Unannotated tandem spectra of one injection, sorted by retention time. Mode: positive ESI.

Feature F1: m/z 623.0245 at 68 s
mz:623.0293 y:1.00
mz:539.9996 y:0.79
mz:397.0016 y:0.52
mz:190.9731 y:0.44
mz:353.9518 y:0.41
mz:413.0948 y:0.41
mz:277.7911 y:0.36
mz:154.0964 y:0.35
mz:227.9475 y:0.35
mz:313.1564 y:0.35
mz:416.9784 y:0.35
mz:617.4611 y:0.35
mz:350.9509 y:0.34
mz:102.0640 y:0.34
mz:335.1668 y:0.33
mz:351.9627 y:0.32
mz:356.9625 y:0.31
mz:541.0347 y:0.31
mz:411.9846 y:0.29
mz:416.0980 y:0.29
mz:161.9443 y:0.28
mz:475.9968 y:0.28
mz:611.3909 y:0.28
mz:415.9642 y:0.27
mz:532.5057 y:0.27
mz:171.0722 y:0.25
mz:290.0050 y:0.25
mz:465.7866 y:0.24
mz:481.7991 y:0.24
mz:540.1011 y:0.24
mz:446.1399 y:0.23
mz:413.9636 y:0.22
mz:620.1411 y:0.22
mz:418.7988 y:0.21
mz:496.0216 y:0.21
mz:582.9379 y:0.21

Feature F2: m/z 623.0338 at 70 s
mz:623.0372 y:1.00
mz:540.0049 y:0.66
mz:558.0214 y:0.64
mz:452.7898 y:0.50
mz:271.9973 y:0.47
mz:329.1856 y:0.47
mz:478.9543 y:0.46
mz:457.9733 y:0.44
mz:415.9926 y:0.43
mz:270.0013 y:0.42
mz:333.9379 y:0.40
mz:351.2583 y:0.40
mz:394.9408 y:0.40
mz:541.9968 y:0.39
mz:540.0596 y:0.38
mz:586.5718 y:0.38
mz:112.0529 y:0.37
mz:285.9471 y:0.37
mz:147.1152 y:0.36
mz:320.0675 y:0.36
mz:420.2767 y:0.35
mz:478.0542 y:0.35
mz:367.9787 y:0.34
mz:477.9984 y:0.34
mz:584.0663 y:0.33
mz:393.9863 y:0.32
mz:396.9659 y:0.32
mz:415.9561 y:0.32
mz:420.0689 y:0.32
mz:402.1391 y:0.31
mz:386.0168 y:0.30
mz:589.0971 y:0.30
mz:475.9893 y:0.29
mz:568.7949 y:0.29
mz:327.9785 y:0.28
mz:408.8597 y:0.28

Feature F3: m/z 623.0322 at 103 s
mz:623.0283 y:1.00
mz:540.0103 y:0.99
mz:334.9372 y:0.62
mz:524.7678 y:0.59
mz:620.7049 y:0.55
mz:103.9097 y:0.50
mz:315.1996 y:0.48
mz:205.1140 y:0.47
mz:407.0164 y:0.46
mz:468.1357 y:0.46
mz:327.8882 y:0.45
mz:476.0218 y:0.43
mz:368.8940 y:0.42
mz:502.2872 y:0.40
mz:393.9737 y:0.39
mz:477.9846 y:0.39
mz:558.2200 y:0.39
mz:289.9438 y:0.37
mz:397.8333 y:0.37
mz:567.0936 y:0.37
mz:266.9362 y:0.37
mz:472.8785 y:0.37
mz:429.0585 y:0.36
mz:167.0120 y:0.34
mz:331.9536 y:0.34
mz:353.9378 y:0.34
mz:415.9800 y:0.33
mz:425.9186 y:0.32
mz:351.0121 y:0.30
mz:447.2947 y:0.30
mz:621.1160 y:0.30
mz:540.8029 y:0.29
mz:536.0522 y:0.28
mz:556.9199 y:0.26
mz:568.7753 y:0.21
mz:309.9353 y:0.21

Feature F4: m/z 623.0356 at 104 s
mz:540.0093 y:1.00
mz:311.1790 y:0.52
mz:477.9914 y:0.51
mz:349.9716 y:0.50
mz:476.9842 y:0.48
mz:288.9530 y:0.47
mz:377.0477 y:0.46
mz:558.0182 y:0.45
mz:393.9837 y:0.45
mz:425.1233 y:0.45
mz:517.7835 y:0.40
mz:391.2242 y:0.38
mz:428.9228 y:0.38
mz:541.0140 y:0.38
mz:325.2732 y:0.37
mz:574.8168 y:0.37
mz:413.9675 y:0.36
mz:409.9735 y:0.36
mz:371.1003 y:0.35
mz:374.9702 y:0.34
mz:457.9772 y:0.33
mz:332.2290 y:0.31
mz:460.8872 y:0.31
mz:245.9509 y:0.31
mz:312.0106 y:0.31
mz:328.8428 y:0.31
mz:570.7018 y:0.31
mz:469.0911 y:0.29
mz:411.9751 y:0.29
mz:436.9672 y:0.29
mz:331.9465 y:0.28
mz:494.0046 y:0.27
mz:324.9184 y:0.26
mz:463.2672 y:0.26
mz:580.0423 y:0.25
mz:202.0425 y:0.24

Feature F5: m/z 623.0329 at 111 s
mz:623.0363 y:1.00
mz:414.9637 y:0.69
mz:393.9669 y:0.68
mz:539.9992 y:0.64
mz:269.9786 y:0.46
mz:353.8375 y:0.45
mz:327.8743 y:0.44
mz:191.9662 y:0.42
mz:386.0287 y:0.42
mz:482.7773 y:0.42
mz:334.9269 y:0.41
mz:416.9421 y:0.41
mz:333.9490 y:0.39
mz:477.9902 y:0.39
mz:415.9778 y:0.38
mz:421.8963 y:0.37
mz:331.0240 y:0.35
mz:333.2374 y:0.35
mz:276.8743 y:0.34
mz:290.9301 y:0.34
mz:433.9812 y:0.33
mz:270.9756 y:0.31
mz:475.1600 y:0.31
mz:387.4359 y:0.31
mz:425.8742 y:0.31
mz:464.1238 y:0.31
mz:457.9800 y:0.29
mz:558.0125 y:0.29
mz:125.9935 y:0.28
mz:269.9427 y:0.28
mz:296.9587 y:0.27
mz:341.2278 y:0.27
mz:455.9976 y:0.27
mz:594.9060 y:0.27
mz:519.9938 y:0.25
mz:545.0139 y:0.25

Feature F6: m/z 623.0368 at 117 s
mz:623.0320 y:1.00
mz:558.0052 y:0.82
mz:540.0073 y:0.75
mz:484.1359 y:0.70
mz:412.0004 y:0.70
mz:506.1930 y:0.68
mz:296.8452 y:0.66
mz:431.2106 y:0.59
mz:567.2737 y:0.58
mz:172.1136 y:0.56
mz:511.8122 y:0.54
mz:413.9596 y:0.50
mz:491.6790 y:0.50
mz:298.1034 y:0.48
mz:323.2329 y:0.48
mz:538.9788 y:0.48
mz:475.9932 y:0.46
mz:267.9375 y:0.45
mz:388.9197 y:0.43
mz:428.8734 y:0.43
mz:230.9764 y:0.42
mz:363.2351 y:0.42
mz:436.8342 y:0.42
mz:477.9984 y:0.42
mz:603.2588 y:0.42
mz:466.9882 y:0.41
mz:495.9991 y:0.40
mz:606.1133 y:0.40
mz:436.3773 y:0.39
mz:441.0237 y:0.37
mz:393.9750 y:0.36
mz:477.4065 y:0.36
mz:559.0518 y:0.36
mz:239.0637 y:0.34
mz:283.1237 y:0.34
mz:457.0078 y:0.33

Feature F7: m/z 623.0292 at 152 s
mz:623.0352 y:1.00
mz:477.9797 y:0.62
mz:540.0166 y:0.53
mz:152.0601 y:0.46
mz:393.9716 y:0.39
mz:492.0191 y:0.36
mz:344.2748 y:0.35
mz:522.7443 y:0.34
mz:475.9954 y:0.32
mz:520.7056 y:0.32
mz:549.0493 y:0.32
mz:293.1924 y:0.29
mz:288.9263 y:0.28
mz:113.9865 y:0.27
mz:383.9226 y:0.27
mz:192.9423 y:0.26
mz:171.9496 y:0.26
mz:414.9898 y:0.25
mz:229.0112 y:0.25
mz:245.7860 y:0.24
mz:250.9296 y:0.24
mz:548.7559 y:0.24
mz:226.9793 y:0.24
mz:382.1913 y:0.24
mz:558.0181 y:0.23
mz:486.2688 y:0.23
mz:510.9633 y:0.22
mz:291.7002 y:0.22
mz:329.9616 y:0.22
mz:336.8358 y:0.22
mz:455.9976 y:0.21
mz:479.9861 y:0.21
mz:352.9518 y:0.21
mz:196.0555 y:0.20
mz:291.0826 y:0.20
mz:331.9613 y:0.20

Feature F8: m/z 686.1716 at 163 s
mz:476.0927 y:1.00
mz:477.0948 y:0.51
mz:461.0670 y:0.18
mz:462.0727 y:0.15
mz:152.0521 y:0.13
mz:215.1116 y:0.12
mz:391.0199 y:0.12
mz:442.1140 y:0.12
mz:475.4456 y:0.11
mz:112.0550 y:0.11
mz:149.1862 y:0.11
mz:155.0775 y:0.11
mz:464.0806 y:0.11
mz:136.0667 y:0.10
mz:479.0933 y:0.10
mz:133.0485 y:0.10
mz:678.3392 y:0.10
mz:113.0377 y:0.09
mz:138.0564 y:0.09
mz:478.1888 y:0.09
mz:525.9482 y:0.09
mz:181.0970 y:0.09
mz:457.7604 y:0.09
mz:441.4706 y:0.09
mz:127.0374 y:0.08
mz:392.9286 y:0.08
mz:171.0695 y:0.08
mz:209.0874 y:0.08
mz:230.1163 y:0.08
mz:338.8559 y:0.08
mz:256.0977 y:0.08
mz:590.3326 y:0.08
mz:242.1068 y:0.07
mz:344.1565 y:0.07
mz:348.1914 y:0.07
mz:336.9303 y:0.07

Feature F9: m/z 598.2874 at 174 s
mz:385.2095 y:1.00
mz:217.1159 y:0.90
mz:256.1585 y:0.46
mz:346.1592 y:0.46
mz:328.1472 y:0.42
mz:386.2067 y:0.39
mz:357.2181 y:0.38
mz:513.7180 y:0.36
mz:568.2687 y:0.36
mz:209.0919 y:0.35
mz:145.0587 y:0.34
mz:303.1458 y:0.34
mz:533.5887 y:0.34
mz:159.0720 y:0.33
mz:107.0516 y:0.32
mz:513.2350 y:0.32
mz:425.1727 y:0.31
mz:143.1259 y:0.30
mz:229.1189 y:0.30
mz:190.0732 y:0.30
mz:544.7490 y:0.30
mz:257.1772 y:0.29
mz:438.2399 y:0.29
mz:487.2552 y:0.29
mz:120.0802 y:0.29
mz:319.1187 y:0.28
mz:440.3271 y:0.28
mz:455.0427 y:0.28
mz:367.2056 y:0.27
mz:428.1964 y:0.27
mz:454.3264 y:0.27
mz:115.0820 y:0.27
mz:292.1007 y:0.26
mz:218.1264 y:0.26
mz:445.2544 y:0.26
mz:371.9166 y:0.25

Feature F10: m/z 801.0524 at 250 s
mz:217.1164 y:1.00
mz:327.1978 y:0.60
mz:199.1794 y:0.59
mz:439.2621 y:0.54
mz:618.9537 y:0.54
mz:261.1581 y:0.51
mz:218.1212 y:0.48
mz:691.2836 y:0.47
mz:539.3363 y:0.45
mz:326.1729 y:0.45
mz:500.9256 y:0.45
mz:229.1134 y:0.42
mz:685.3839 y:0.42
mz:216.1040 y:0.41
mz:786.4259 y:0.41
mz:298.1895 y:0.41
mz:590.8932 y:0.41
mz:685.4999 y:0.40
mz:722.2648 y:0.40
mz:214.0954 y:0.39
mz:356.2231 y:0.39
mz:546.2719 y:0.39
mz:650.7750 y:0.39
mz:658.4017 y:0.39
mz:568.1315 y:0.38
mz:714.0189 y:0.38
mz:783.1572 y:0.38
mz:370.2089 y:0.38
mz:411.2587 y:0.38
mz:661.3394 y:0.37
mz:307.1703 y:0.36
mz:538.3237 y:0.36
mz:632.8980 y:0.36
mz:217.0807 y:0.35
mz:644.0028 y:0.35
mz:749.8534 y:0.35

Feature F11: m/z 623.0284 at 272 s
mz:539.9969 y:1.00
mz:558.0297 y:0.80
mz:394.0051 y:0.72
mz:331.9612 y:0.71
mz:162.0531 y:0.69
mz:197.2289 y:0.68
mz:327.1547 y:0.68
mz:232.9262 y:0.67
mz:233.1234 y:0.67
mz:455.9888 y:0.65
mz:129.1024 y:0.63
mz:466.5419 y:0.63
mz:106.0503 y:0.61
mz:170.0546 y:0.59
mz:431.7105 y:0.59
mz:503.2104 y:0.59
mz:448.0607 y:0.58
mz:477.9987 y:0.58
mz:102.0540 y:0.57
mz:323.2260 y:0.55
mz:369.1349 y:0.55
mz:394.2616 y:0.55
mz:415.9764 y:0.55
mz:437.3790 y:0.55
mz:340.1232 y:0.54
mz:240.9701 y:0.53
mz:394.9526 y:0.53
mz:475.9833 y:0.53
mz:177.0301 y:0.52
mz:559.1227 y:0.52
mz:621.1266 y:0.52
mz:217.1338 y:0.51
mz:247.1027 y:0.51
mz:382.9726 y:0.51
mz:419.0429 y:0.51
mz:509.1449 y:0.51

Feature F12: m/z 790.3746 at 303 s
mz:325.0673 y:1.00
mz:326.0679 y:0.22
mz:327.0669 y:0.15
mz:489.2867 y:0.05
mz:488.2981 y:0.04
mz:128.0528 y:0.04
mz:172.0414 y:0.04
mz:162.0428 y:0.03
mz:206.0285 y:0.03
mz:320.0315 y:0.02
mz:557.2670 y:0.02
mz:190.0322 y:0.02
mz:325.3411 y:0.02
mz:146.0266 y:0.02
mz:324.7677 y:0.02
mz:173.0484 y:0.02
mz:208.0308 y:0.02
mz:612.2308 y:0.02
mz:325.1891 y:0.02
mz:171.9962 y:0.02
mz:184.0755 y:0.02
mz:324.2628 y:0.02
mz:337.2526 y:0.02
mz:325.6615 y:0.02
mz:561.2155 y:0.02
mz:324.8967 y:0.02
mz:728.3611 y:0.02
mz:267.2708 y:0.02
mz:101.0223 y:0.02
mz:477.1239 y:0.02
mz:414.2789 y:0.02
mz:504.2649 y:0.02
mz:430.2857 y:0.02
mz:466.3309 y:0.02
mz:137.0165 y:0.02
mz:192.0815 y:0.02

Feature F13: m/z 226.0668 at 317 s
mz:179.0603 y:1.00
mz:152.0519 y:0.34
mz:102.0359 y:0.26
mz:208.0572 y:0.24
mz:130.0528 y:0.16
mz:170.0624 y:0.16
mz:81.0350 y:0.15
mz:155.0578 y:0.15
mz:92.0468 y:0.14
mz:129.0435 y:0.13
mz:105.0741 y:0.13
mz:192.0625 y:0.13
mz:120.0432 y:0.13
mz:137.0610 y:0.13
mz:171.0541 y:0.12
mz:197.0699 y:0.12
mz:102.9314 y:0.12
mz:180.0550 y:0.12
mz:184.0354 y:0.12
mz:210.9110 y:0.12
mz:213.1164 y:0.12
mz:153.0444 y:0.12
mz:178.0526 y:0.12
mz:118.9633 y:0.11
mz:113.9738 y:0.11
mz:47.0349 y:0.10
mz:207.0549 y:0.10
mz:129.0731 y:0.10
mz:119.0782 y:0.09
mz:193.0141 y:0.09
mz:154.0668 y:0.08
mz:205.8951 y:0.07
mz:136.9307 y:0.06
mz:116.9340 y:0.05

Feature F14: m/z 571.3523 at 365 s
mz:286.1792 y:1.00
mz:287.1830 y:0.34
mz:146.0261 y:0.13
mz:345.1985 y:0.11
mz:164.9327 y:0.10
mz:264.1022 y:0.10
mz:297.2324 y:0.10
mz:275.1270 y:0.09
mz:324.1915 y:0.09
mz:407.1049 y:0.09
mz:273.0965 y:0.09
mz:149.0333 y:0.09
mz:231.0822 y:0.09
mz:116.9318 y:0.09
mz:315.1963 y:0.09
mz:333.2951 y:0.09
mz:263.0083 y:0.08
mz:183.0738 y:0.08
mz:241.1088 y:0.08
mz:270.0142 y:0.08
mz:286.1385 y:0.08
mz:298.0898 y:0.08
mz:299.1924 y:0.08
mz:432.3052 y:0.08
mz:492.8390 y:0.08
mz:211.0840 y:0.08
mz:304.0392 y:0.08
mz:286.2355 y:0.08
mz:81.0045 y:0.07
mz:550.3489 y:0.07
mz:569.1306 y:0.07
mz:289.1693 y:0.07
mz:348.9373 y:0.07
mz:421.2183 y:0.07
mz:453.2168 y:0.07
mz:314.8575 y:0.07

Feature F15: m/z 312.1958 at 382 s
mz:158.0604 y:1.00
mz:184.0765 y:0.76
mz:268.2606 y:0.56
mz:186.0533 y:0.56
mz:159.0669 y:0.36
mz:130.0634 y:0.36
mz:312.1957 y:0.23
mz:162.0502 y:0.20
mz:172.0740 y:0.19
mz:196.0771 y:0.17
mz:176.0709 y:0.17
mz:95.0887 y:0.17
mz:210.1210 y:0.15
mz:188.0728 y:0.15
mz:91.0560 y:0.15
mz:268.3124 y:0.15
mz:269.2727 y:0.15
mz:156.0841 y:0.14
mz:155.0712 y:0.14
mz:222.0858 y:0.13
mz:296.1990 y:0.12
mz:123.0104 y:0.12
mz:183.0740 y:0.12
mz:172.0817 y:0.12
mz:189.1292 y:0.12
mz:197.1008 y:0.12
mz:201.0764 y:0.12
mz:223.1149 y:0.11
mz:116.0481 y:0.11
mz:152.1069 y:0.11
mz:210.0965 y:0.11
mz:284.1990 y:0.11
mz:295.1648 y:0.11
mz:228.0998 y:0.10
mz:283.9008 y:0.10
mz:168.0931 y:0.10

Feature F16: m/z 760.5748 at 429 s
mz:184.0720 y:1.00
mz:421.2444 y:0.22
mz:589.5112 y:0.21
mz:365.1999 y:0.20
mz:375.2432 y:0.16
mz:135.1175 y:0.15
mz:457.1222 y:0.15
mz:326.1841 y:0.15
mz:160.1078 y:0.14
mz:185.0775 y:0.14
mz:365.1163 y:0.13
mz:331.0523 y:0.13
mz:454.7665 y:0.13
mz:86.0949 y:0.13
mz:491.6830 y:0.12
mz:301.0551 y:0.12
mz:394.2690 y:0.12
mz:307.1872 y:0.12
mz:414.8576 y:0.12
mz:437.1830 y:0.12
mz:180.9150 y:0.12
mz:391.2435 y:0.12
mz:682.2448 y:0.12
mz:698.4191 y:0.12
mz:758.5318 y:0.12
mz:151.1494 y:0.12
mz:269.1914 y:0.12
mz:412.9165 y:0.12
mz:442.3017 y:0.12
mz:603.1233 y:0.12
mz:413.1589 y:0.11
mz:435.1322 y:0.11
mz:590.5396 y:0.11
mz:605.0221 y:0.11
mz:683.5174 y:0.11
mz:372.1537 y:0.11

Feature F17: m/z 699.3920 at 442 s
mz:699.3913 y:1.00
mz:407.2798 y:0.23
mz:553.3412 y:0.21
mz:357.1941 y:0.19
mz:86.0380 y:0.18
mz:315.1526 y:0.18
mz:503.2514 y:0.14
mz:125.1315 y:0.13
mz:315.1059 y:0.13
mz:371.1657 y:0.13
mz:95.0828 y:0.13
mz:382.2422 y:0.13
mz:377.2261 y:0.13
mz:603.5238 y:0.12
mz:324.1528 y:0.12
mz:129.0597 y:0.12
mz:339.1493 y:0.12
mz:356.0773 y:0.12
mz:623.3588 y:0.11
mz:85.0287 y:0.11
mz:398.0722 y:0.11
mz:550.0750 y:0.11
mz:184.0744 y:0.11
mz:554.3353 y:0.11
mz:211.1339 y:0.11
mz:359.1747 y:0.11
mz:628.9047 y:0.11
mz:253.1832 y:0.10
mz:452.3084 y:0.10
mz:139.1354 y:0.10
mz:399.3265 y:0.10
mz:413.0834 y:0.10
mz:426.2698 y:0.10
mz:222.8923 y:0.10
mz:401.1438 y:0.10
mz:179.0754 y:0.10

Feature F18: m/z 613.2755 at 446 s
mz:335.1240 y:1.00
mz:301.1411 y:0.29
mz:336.1289 y:0.24
mz:335.2181 y:0.16
mz:302.1385 y:0.14
mz:335.2560 y:0.13
mz:337.0910 y:0.10
mz:337.1961 y:0.09
mz:312.3304 y:0.09
mz:333.2323 y:0.09
mz:302.1880 y:0.08
mz:336.2210 y:0.08
mz:153.1602 y:0.08
mz:247.2028 y:0.07
mz:315.1718 y:0.07
mz:155.0107 y:0.07
mz:276.1008 y:0.07
mz:316.2172 y:0.07
mz:344.2378 y:0.07
mz:333.2762 y:0.07
mz:267.2061 y:0.06
mz:168.1083 y:0.06
mz:337.1397 y:0.06
mz:200.0219 y:0.06
mz:374.1972 y:0.06
mz:401.2667 y:0.06
mz:309.2012 y:0.06
mz:311.1266 y:0.06
mz:569.3498 y:0.06
mz:380.2545 y:0.06
mz:438.8686 y:0.06
mz:235.0973 y:0.06
mz:235.1309 y:0.06
mz:313.1389 y:0.06
mz:343.2244 y:0.06
mz:376.2841 y:0.06

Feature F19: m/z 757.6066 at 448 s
mz:390.2985 y:1.00
mz:391.3016 y:0.22
mz:184.0728 y:0.18
mz:392.3122 y:0.06
mz:395.2263 y:0.03
mz:390.1306 y:0.03
mz:391.2162 y:0.03
mz:327.7851 y:0.03
mz:153.1261 y:0.02
mz:392.2877 y:0.02
mz:341.3056 y:0.02
mz:161.0581 y:0.02
mz:185.0755 y:0.02
mz:365.3458 y:0.02
mz:157.0048 y:0.02
mz:310.2760 y:0.02
mz:342.3052 y:0.02
mz:359.2129 y:0.02
mz:393.3045 y:0.02
mz:335.2150 y:0.02
mz:403.2691 y:0.02
mz:421.2769 y:0.02
mz:301.1392 y:0.02
mz:272.1588 y:0.02
mz:389.8565 y:0.02
mz:338.9960 y:0.02
mz:391.2437 y:0.02
mz:447.2712 y:0.02
mz:104.1087 y:0.02
mz:127.1408 y:0.02
mz:390.1548 y:0.02
mz:394.2306 y:0.02
mz:572.5098 y:0.02
mz:399.0450 y:0.02
mz:365.2660 y:0.02
mz:505.1399 y:0.02

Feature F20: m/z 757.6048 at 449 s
mz:390.2988 y:1.00
mz:184.0719 y:0.97
mz:391.2995 y:0.44
mz:395.2342 y:0.14
mz:392.2637 y:0.13
mz:301.1451 y:0.11
mz:393.2612 y:0.11
mz:185.0763 y:0.11
mz:528.4091 y:0.10
mz:150.0643 y:0.10
mz:461.2425 y:0.10
mz:388.2975 y:0.09
mz:619.5433 y:0.09
mz:48.0506 y:0.09
mz:345.1535 y:0.09
mz:389.2664 y:0.09
mz:648.6226 y:0.09
mz:449.3540 y:0.08
mz:713.3561 y:0.08
mz:527.2811 y:0.08
mz:255.0686 y:0.08
mz:381.0501 y:0.08
mz:528.3457 y:0.08
mz:385.2210 y:0.08
mz:450.9608 y:0.08
mz:465.3327 y:0.08
mz:736.5781 y:0.08
mz:504.2730 y:0.08
mz:545.0562 y:0.08
mz:613.5169 y:0.08
mz:409.2221 y:0.07
mz:413.2692 y:0.07
mz:549.3014 y:0.07
mz:660.5687 y:0.07
mz:405.3510 y:0.07
mz:416.2041 y:0.07

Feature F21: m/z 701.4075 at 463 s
mz:184.0731 y:1.00
mz:701.4051 y:0.26
mz:391.1927 y:0.21
mz:185.0757 y:0.20
mz:315.1002 y:0.13
mz:358.2440 y:0.13
mz:343.3124 y:0.12
mz:327.1041 y:0.12
mz:164.9173 y:0.11
mz:157.0092 y:0.11
mz:227.1976 y:0.11
mz:319.2285 y:0.11
mz:393.2575 y:0.11
mz:503.2382 y:0.11
mz:340.8675 y:0.11
mz:531.2767 y:0.10
mz:311.1228 y:0.10
mz:155.0032 y:0.10
mz:315.1139 y:0.10
mz:562.5493 y:0.10
mz:366.1542 y:0.10
mz:123.1159 y:0.10
mz:165.1114 y:0.10
mz:343.2240 y:0.10
mz:361.2602 y:0.10
mz:436.9173 y:0.10
mz:672.3646 y:0.10
mz:605.5164 y:0.10
mz:185.0181 y:0.09
mz:331.2225 y:0.09
mz:349.2714 y:0.09
mz:231.1184 y:0.09
mz:243.1192 y:0.09
mz:371.2572 y:0.09
mz:391.3028 y:0.09
mz:528.3348 y:0.09

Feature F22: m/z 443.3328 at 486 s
mz:443.3343 y:1.00
mz:245.1475 y:0.13
mz:149.0941 y:0.12
mz:243.1411 y:0.12
mz:441.2704 y:0.12
mz:370.1822 y:0.12
mz:189.0524 y:0.11
mz:309.2152 y:0.11
mz:243.0543 y:0.11
mz:440.4482 y:0.11
mz:160.9896 y:0.10
mz:145.1042 y:0.10
mz:183.0766 y:0.10
mz:328.2919 y:0.10
mz:339.2221 y:0.10
mz:81.0654 y:0.10
mz:198.9635 y:0.10
mz:203.2312 y:0.10
mz:213.0410 y:0.10
mz:273.2577 y:0.10
mz:301.1557 y:0.10
mz:333.2591 y:0.10
mz:344.3153 y:0.10
mz:97.0955 y:0.10
mz:241.2232 y:0.10
mz:149.1305 y:0.09
mz:239.2483 y:0.09
mz:311.2915 y:0.09
mz:133.0967 y:0.09
mz:285.0940 y:0.09
mz:326.1417 y:0.09
mz:109.0974 y:0.09
mz:261.2738 y:0.09
mz:207.9538 y:0.09
mz:322.0051 y:0.09
mz:190.0513 y:0.08

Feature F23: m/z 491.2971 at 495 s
mz:491.2968 y:1.00
mz:95.0846 y:0.17
mz:141.0738 y:0.17
mz:276.1170 y:0.14
mz:222.0971 y:0.14
mz:243.0696 y:0.13
mz:448.9569 y:0.13
mz:223.1441 y:0.13
mz:141.0951 y:0.12
mz:242.8837 y:0.12
mz:252.0894 y:0.12
mz:175.1098 y:0.12
mz:255.0902 y:0.12
mz:304.2922 y:0.12
mz:244.0312 y:0.12
mz:317.2428 y:0.11
mz:227.0778 y:0.11
mz:242.2892 y:0.11
mz:444.2773 y:0.11
mz:148.0762 y:0.11
mz:319.1610 y:0.11
mz:447.3201 y:0.11
mz:211.1019 y:0.10
mz:263.1662 y:0.10
mz:199.0166 y:0.10
mz:286.8282 y:0.10
mz:433.3224 y:0.10
mz:189.0823 y:0.10
mz:305.2500 y:0.10
mz:155.0279 y:0.10
mz:209.1247 y:0.10
mz:371.2113 y:0.10
mz:201.0745 y:0.09
mz:268.1946 y:0.09
mz:343.2166 y:0.09
mz:265.1693 y:0.09

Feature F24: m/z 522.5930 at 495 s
mz:522.5916 y:1.00
mz:503.3111 y:0.15
mz:101.0703 y:0.15
mz:165.0961 y:0.14
mz:209.0845 y:0.14
mz:123.9466 y:0.13
mz:211.0868 y:0.13
mz:140.0016 y:0.12
mz:264.2670 y:0.12
mz:268.0481 y:0.12
mz:354.6937 y:0.12
mz:390.2654 y:0.12
mz:294.3231 y:0.11
mz:381.3312 y:0.11
mz:191.1351 y:0.11
mz:335.2648 y:0.11
mz:478.3841 y:0.11
mz:223.0520 y:0.11
mz:270.3160 y:0.11
mz:301.1967 y:0.11
mz:488.3173 y:0.11
mz:146.0946 y:0.10
mz:195.0740 y:0.10
mz:403.2260 y:0.10
mz:132.0529 y:0.10
mz:184.0702 y:0.10
mz:164.9301 y:0.10
mz:265.2631 y:0.10
mz:271.3353 y:0.10
mz:451.2849 y:0.10
mz:260.1662 y:0.10
mz:324.2236 y:0.10
mz:327.1688 y:0.10
mz:474.3451 y:0.10
mz:520.3196 y:0.10
mz:254.9886 y:0.09

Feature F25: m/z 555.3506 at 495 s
mz:555.3510 y:1.00
mz:409.2918 y:0.41
mz:184.0713 y:0.28
mz:370.3347 y:0.28
mz:211.1308 y:0.26
mz:357.1894 y:0.24
mz:239.1563 y:0.23
mz:369.3376 y:0.22
mz:169.0473 y:0.16
mz:409.3385 y:0.15
mz:270.3115 y:0.14
mz:371.3447 y:0.14
mz:81.0672 y:0.12
mz:410.2946 y:0.12
mz:109.1079 y:0.12
mz:358.1898 y:0.12
mz:155.0109 y:0.11
mz:387.2483 y:0.11
mz:104.1055 y:0.11
mz:539.3443 y:0.11
mz:314.3257 y:0.11
mz:164.1400 y:0.10
mz:117.0932 y:0.10
mz:331.2681 y:0.10
mz:341.2096 y:0.10
mz:408.2092 y:0.10
mz:277.2284 y:0.10
mz:282.2953 y:0.10
mz:113.0125 y:0.09
mz:319.1581 y:0.09
mz:195.1465 y:0.09
mz:413.2569 y:0.09
mz:171.1374 y:0.09
mz:184.0328 y:0.09
mz:224.1254 y:0.09
mz:416.2769 y:0.09

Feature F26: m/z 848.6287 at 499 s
mz:184.0725 y:1.00
mz:185.0831 y:0.26
mz:662.6194 y:0.19
mz:599.5059 y:0.18
mz:133.0848 y:0.17
mz:269.8870 y:0.16
mz:482.2313 y:0.16
mz:515.2479 y:0.15
mz:142.8764 y:0.15
mz:189.1071 y:0.15
mz:204.0868 y:0.15
mz:551.3757 y:0.15
mz:366.1337 y:0.15
mz:221.1375 y:0.14
mz:351.3105 y:0.14
mz:573.3456 y:0.13
mz:848.6350 y:0.13
mz:197.2345 y:0.13
mz:353.1758 y:0.13
mz:378.2764 y:0.13
mz:457.3397 y:0.13
mz:725.5432 y:0.13
mz:635.3909 y:0.12
mz:661.6218 y:0.12
mz:779.2016 y:0.12
mz:788.5121 y:0.12
mz:178.1188 y:0.12
mz:258.2655 y:0.12
mz:87.0438 y:0.12
mz:177.1136 y:0.12
mz:186.0769 y:0.12
mz:227.2016 y:0.12
mz:518.4038 y:0.12
mz:555.0037 y:0.12
mz:568.5248 y:0.12
mz:118.0890 y:0.12

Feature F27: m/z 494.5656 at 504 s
mz:494.5642 y:1.00
mz:413.3272 y:0.18
mz:460.8195 y:0.15
mz:372.8143 y:0.13
mz:234.0501 y:0.13
mz:325.1804 y:0.12
mz:174.9917 y:0.11
mz:217.0871 y:0.11
mz:270.3112 y:0.11
mz:123.0918 y:0.10
mz:373.2366 y:0.10
mz:256.2580 y:0.10
mz:457.3144 y:0.10
mz:188.1162 y:0.09
mz:251.1186 y:0.09
mz:452.1346 y:0.09
mz:223.0434 y:0.09
mz:90.9725 y:0.09
mz:169.0194 y:0.09
mz:191.0392 y:0.09
mz:218.9273 y:0.09
mz:227.0961 y:0.09
mz:414.3322 y:0.09
mz:172.1216 y:0.09
mz:292.2232 y:0.09
mz:295.1425 y:0.09
mz:381.3175 y:0.09
mz:479.2634 y:0.09
mz:391.0517 y:0.08
mz:145.0755 y:0.08
mz:266.1156 y:0.08
mz:413.3577 y:0.08
mz:440.8573 y:0.08
mz:491.3094 y:0.08
mz:184.0759 y:0.08
mz:185.0073 y:0.08

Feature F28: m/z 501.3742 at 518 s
mz:501.3765 y:1.00
mz:93.0681 y:0.18
mz:125.0003 y:0.18
mz:295.1598 y:0.13
mz:181.0813 y:0.13
mz:240.1503 y:0.12
mz:361.1854 y:0.12
mz:163.0747 y:0.12
mz:220.9970 y:0.12
mz:283.2747 y:0.12
mz:411.1906 y:0.12
mz:403.2645 y:0.11
mz:426.2971 y:0.11
mz:270.0604 y:0.11
mz:469.3029 y:0.11
mz:265.2507 y:0.11
mz:112.1099 y:0.11
mz:144.0956 y:0.11
mz:331.2629 y:0.11
mz:434.2714 y:0.11
mz:282.1183 y:0.10
mz:248.9531 y:0.10
mz:249.1006 y:0.10
mz:264.8430 y:0.10
mz:265.0695 y:0.10
mz:499.4013 y:0.10
mz:184.0679 y:0.10
mz:363.2850 y:0.10
mz:459.6726 y:0.10
mz:255.0843 y:0.09
mz:279.2577 y:0.09
mz:351.2624 y:0.09
mz:223.0287 y:0.09
mz:473.2773 y:0.09
mz:271.1427 y:0.09
mz:301.0077 y:0.09

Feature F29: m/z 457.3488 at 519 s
mz:457.3500 y:1.00
mz:109.1039 y:0.23
mz:103.0769 y:0.14
mz:239.0614 y:0.13
mz:97.0625 y:0.13
mz:186.0530 y:0.11
mz:176.0033 y:0.11
mz:424.2768 y:0.11
mz:185.0457 y:0.11
mz:385.1825 y:0.10
mz:202.2184 y:0.10
mz:253.0981 y:0.10
mz:319.3291 y:0.10
mz:387.0652 y:0.10
mz:146.0591 y:0.10
mz:256.0412 y:0.10
mz:329.3849 y:0.10
mz:120.0762 y:0.09
mz:272.0014 y:0.09
mz:278.0603 y:0.09
mz:253.1392 y:0.09
mz:227.2644 y:0.09
mz:183.0771 y:0.09
mz:243.1510 y:0.09
mz:251.1601 y:0.09
mz:156.0051 y:0.09
mz:311.9905 y:0.08
mz:300.2809 y:0.08
mz:326.2214 y:0.08
mz:321.1575 y:0.08
mz:253.9209 y:0.08
mz:298.1491 y:0.08
mz:413.1324 y:0.08
mz:414.9606 y:0.08
mz:182.9910 y:0.07
mz:325.7979 y:0.07

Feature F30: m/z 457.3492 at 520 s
mz:457.3494 y:1.00
mz:455.5171 y:0.13
mz:229.1018 y:0.09
mz:97.0742 y:0.09
mz:123.1141 y:0.09
mz:118.0870 y:0.08
mz:97.1055 y:0.08
mz:243.2097 y:0.08
mz:99.0425 y:0.08
mz:209.1196 y:0.08
mz:352.3535 y:0.08
mz:418.2263 y:0.08
mz:89.0734 y:0.07
mz:229.1319 y:0.07
mz:145.0661 y:0.07
mz:313.2626 y:0.07
mz:413.1482 y:0.07
mz:139.0230 y:0.07
mz:193.1001 y:0.07
mz:305.8137 y:0.07
mz:370.3588 y:0.07
mz:165.0531 y:0.07
mz:364.0245 y:0.07
mz:152.0947 y:0.07
mz:184.0977 y:0.07
mz:266.1971 y:0.06
mz:401.2157 y:0.06
mz:143.0002 y:0.06
mz:291.1509 y:0.06
mz:321.1359 y:0.06
mz:133.1038 y:0.06
mz:245.2274 y:0.06
mz:355.2265 y:0.06
mz:404.0835 y:0.06
mz:147.1180 y:0.06
mz:239.1473 y:0.06

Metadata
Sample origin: Pseudomonas aeruginosa
Instrument: maXis
Study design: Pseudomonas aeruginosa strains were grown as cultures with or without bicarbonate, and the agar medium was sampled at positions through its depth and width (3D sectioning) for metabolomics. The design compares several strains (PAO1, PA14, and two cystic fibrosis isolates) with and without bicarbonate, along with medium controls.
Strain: PACF09
Treatment: bicarbonate
Data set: Bicarbonate and Pseudomonas 3D
Keywords: 3D Microbial culture
Repository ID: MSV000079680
